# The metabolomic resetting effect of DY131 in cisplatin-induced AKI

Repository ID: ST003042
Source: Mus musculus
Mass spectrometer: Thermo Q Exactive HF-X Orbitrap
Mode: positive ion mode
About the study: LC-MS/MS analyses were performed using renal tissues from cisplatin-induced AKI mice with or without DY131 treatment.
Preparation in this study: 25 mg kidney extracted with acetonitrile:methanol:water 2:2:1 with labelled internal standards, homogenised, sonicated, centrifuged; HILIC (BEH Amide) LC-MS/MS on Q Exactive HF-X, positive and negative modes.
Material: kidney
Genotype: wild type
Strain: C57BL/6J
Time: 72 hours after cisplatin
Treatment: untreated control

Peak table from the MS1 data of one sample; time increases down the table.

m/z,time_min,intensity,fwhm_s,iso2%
407.1,8.68,2.1e4,15,-
285.1,8.69,1.3e5,10,-
375.2,8.69,1.3e5,4,-
133.1,8.69,1.1e5,12,-
205.2,8.69,5.8e4,20,-
442.7,8.69,3.7e4,4,-
263.0,8.69,2.8e4,5,-
179.1,8.69,2.1e4,32,-
408.2,8.69,1.8e4,10,-
216.1,8.69,9.2e3,9,-
209.2,8.71,4.3e4,5,-
1036.8,8.71,4.0e4,3,-
155.1,8.71,3.6e4,117,-
948.5,8.73,1.2e5,4,-
948.2,8.73,1.2e5,4,-
948.0,8.73,4.6e4,4,-
115.1,8.73,3.5e4,47,-
178.1,8.73,1.8e4,15,-
610.2,8.74,1.1e4,12,-
632.8,8.76,3.6e4,6,-
292.1,8.76,1.4e4,11,-
484.3,8.77,1.8e5,5,-
665.3,8.77,7.8e4,6,-
159.1,8.77,3.8e4,7,-
673.8,8.77,2.1e4,4,-
234.1,8.79,1.8e5,7,-
664.8,8.79,9.4e4,6,-
381.7,8.79,3.9e4,5,-
210.2,8.79,2.0e4,10,-
83.1,8.81,2.2e5,22,-
200.1,8.81,6.1e4,9,-
673.3,8.81,2.2e4,5,-
189.0,8.81,2.1e4,26,-
81.0,8.81,1.5e4,20,-
221.1,8.81,1.4e4,8,-
311.2,8.81,1.2e4,12,-
303.0,8.81,1.1e4,9,-
433.3,8.81,1.1e4,10,-
116.1,8.82,2.8e5,26,-
163.1,8.82,1.4e5,10,-
158.1,8.82,1.2e5,12,-
225.2,8.82,9.9e4,54,-
237.2,8.82,7.0e4,33,-
209.2,8.82,5.1e4,7,-
197.1,8.82,4.6e4,7,-
260.0,8.82,2.4e4,37,-
297.1,8.82,2.0e4,39,-
263.0,8.82,1.4e4,21,-
329.2,8.84,6.5e4,5,-
236.1,8.84,6.2e4,58,-
328.7,8.85,1.8e5,5,-
74.1,8.85,4.6e4,28,-
279.7,8.85,2.8e4,9,-
201.0,8.85,2.1e4,49,-
191.1,8.87,8.0e4,9,-
289.3,8.87,4.1e4,8,-
159.1,8.87,3.5e4,5,-
548.8,8.87,3.5e4,4,-
210.2,8.87,2.1e4,15,-
165.0,8.88,2.0e5,16,-
260.2,8.88,1.2e5,8,-
187.1,8.88,3.7e4,81,-
178.1,8.90,1.6e4,30,-
152.1,8.92,9.1e4,121,-
301.2,8.92,5.9e4,4,-
202.1,8.92,2.6e4,32,-
319.2,8.92,1.0e4,12,-
310.2,8.93,6.7e4,33,-
320.2,8.93,5.0e4,27,-
279.0,8.93,1.7e4,23,-
380.9,8.93,1.4e4,20,-
225.2,8.95,8.5e4,12,-
278.1,8.95,2.2e4,24,-
254.1,8.95,1.7e4,23,-
420.3,8.95,1.4e4,10,-
251.2,8.95,1.4e4,10,-
220.1,8.95,9.2e3,11,-
129.1,8.96,8.5e4,18,-
80.0,8.96,4.6e4,26,-
110.1,8.98,2.0e5,72,-
878.7,8.98,6.3e4,4,-
976.3,8.98,4.4e4,6,-
177.1,8.98,2.7e4,8,-
926.4,8.98,1.3e4,8,-
209.2,8.99,6.1e4,10,-
240.1,8.99,5.0e4,5,-
798.7,8.99,3.7e4,8,-
213.1,8.99,2.1e4,39,-
165.0,9.01,1.9e5,9,-
218.1,9.01,6.8e4,5,-
215.1,9.01,1.3e4,23,-
196.0,9.01,1.3e4,41,-
292.1,9.01,1.0e4,8,-
290.2,9.01,9.8e3,11,-
359.1,9.03,2.8e4,10,-
192.1,9.03,8.0e3,5,-
434.7,9.04,1.4e5,5,-
209.2,9.04,6.3e4,10,-
292.2,9.04,1.4e4,8,-
435.2,9.06,7.1e4,5,-
144.1,9.06,5.0e4,96,-
85.1,9.06,2.8e4,106,-
325.2,9.06,2.8e4,24,-
238.2,9.07,2.8e4,38,-
491.8,9.09,1.2e5,4,-
492.3,9.09,8.9e4,4,-
312.2,9.09,3.7e4,5,-
253.1,9.09,1.3e4,15,-
229.1,9.09,1.1e4,13,-
427.7,9.12,1.2e5,5,-
385.7,9.12,6.7e4,5,-
428.2,9.12,4.6e4,6,-
317.0,9.12,2.1e4,43,-
304.1,9.12,1.1e4,17,-
165.0,9.14,2.2e5,4,-
193.1,9.14,9.5e4,6,-
236.1,9.14,8.4e4,8,-
386.2,9.14,3.7e4,5,-
322.2,9.14,2.2e4,10,-
351.2,9.14,1.8e4,7,-
292.1,9.14,1.4e4,8,-
279.1,9.14,1.2e4,30,-
230.2,9.14,1.2e4,13,-
305.1,9.14,1.1e4,44,-
188.2,9.15,3.4e5,41,-
225.2,9.15,9.2e4,11,-
484.8,9.15,8.7e4,4,-
310.2,9.15,8.4e4,38,-
237.2,9.15,7.2e4,17,-
179.1,9.15,5.6e4,4,-
195.1,9.15,2.4e4,14,-
217.1,9.15,2.3e4,69,-
276.1,9.15,8.6e3,9,-
214.6,9.17,5.1e4,5,-
485.3,9.17,4.8e4,4,-
302.9,9.17,2.3e4,9,-
426.0,9.17,1.4e4,14,-
303.2,9.17,1.1e4,11,-
186.1,9.20,6.9e4,8,-
173.1,9.20,1.8e4,77,-
220.1,9.20,8.7e3,7,-
81.1,9.20,7.5e3,14,-
179.1,9.21,1.2e5,4,-
209.2,9.21,7.5e4,6,-
199.6,9.21,4.0e4,6,-
179.6,9.21,1.9e4,4,-
251.2,9.21,1.1e4,43,-
199.1,9.23,1.4e5,6,-
289.3,9.23,4.5e4,20,-
298.1,9.23,1.7e4,9,-
264.1,9.23,1.1e4,16,-
75.0,9.23,6.1e3,14,-
236.1,9.25,6.6e4,5,-
241.0,9.28,3.9e4,31,-
322.2,9.28,1.9e4,14,-
369.2,9.29,3.3e5,7,-
195.1,9.29,2.8e4,11,-
135.1,9.29,1.3e4,67,-
433.3,9.29,9.1e3,9,-
240.1,9.29,8.2e3,9,-
431.2,9.29,7.6e3,12,-
185.6,9.31,1.3e4,8,-
290.1,9.31,1.0e4,49,-
209.1,9.33,6.7e4,5,-
177.1,9.33,2.5e4,28,-
210.2,9.33,1.9e4,17,-
183.1,9.33,1.8e4,76,-
292.2,9.33,1.6e4,12,-
380.9,9.33,9.8e3,15,-
420.3,9.33,9.6e3,49,-
237.2,9.34,8.0e4,5,-
430.2,9.34,1.9e4,20,-
264.2,9.34,1.0e4,24,-
269.1,9.36,2.0e4,91,-
192.1,9.36,8.4e3,25,-
213.6,9.37,2.1e4,7,-
294.2,9.37,2.1e4,12,-
225.2,9.39,8.6e4,16,-
308.2,9.39,2.8e4,59,-
340.0,9.39,2.3e4,17,-
292.2,9.41,1.6e4,8,-
392.5,9.41,1.5e4,9,-
297.1,9.41,1.2e4,6,-
279.7,9.41,1.1e4,12,-
263.0,9.41,1.1e4,52,-
360.1,9.41,9.1e3,12,-
209.2,9.42,8.2e4,10,-
236.1,9.42,7.0e4,12,-
337.1,9.42,6.5e4,68,-
159.1,9.42,5.0e4,74,-
325.2,9.42,3.0e4,30,-
279.1,9.42,1.3e4,21,-
255.1,9.42,7.3e3,6,-
324.1,9.42,6.7e3,6,-
684.2,9.44,7.1e3,10,-
213.2,9.45,2.0e4,75,-
72.1,9.45,1.9e4,31,-
297.1,9.45,1.4e4,9,-
237.2,9.47,7.7e4,12,-
154.1,9.47,5.2e4,96,-
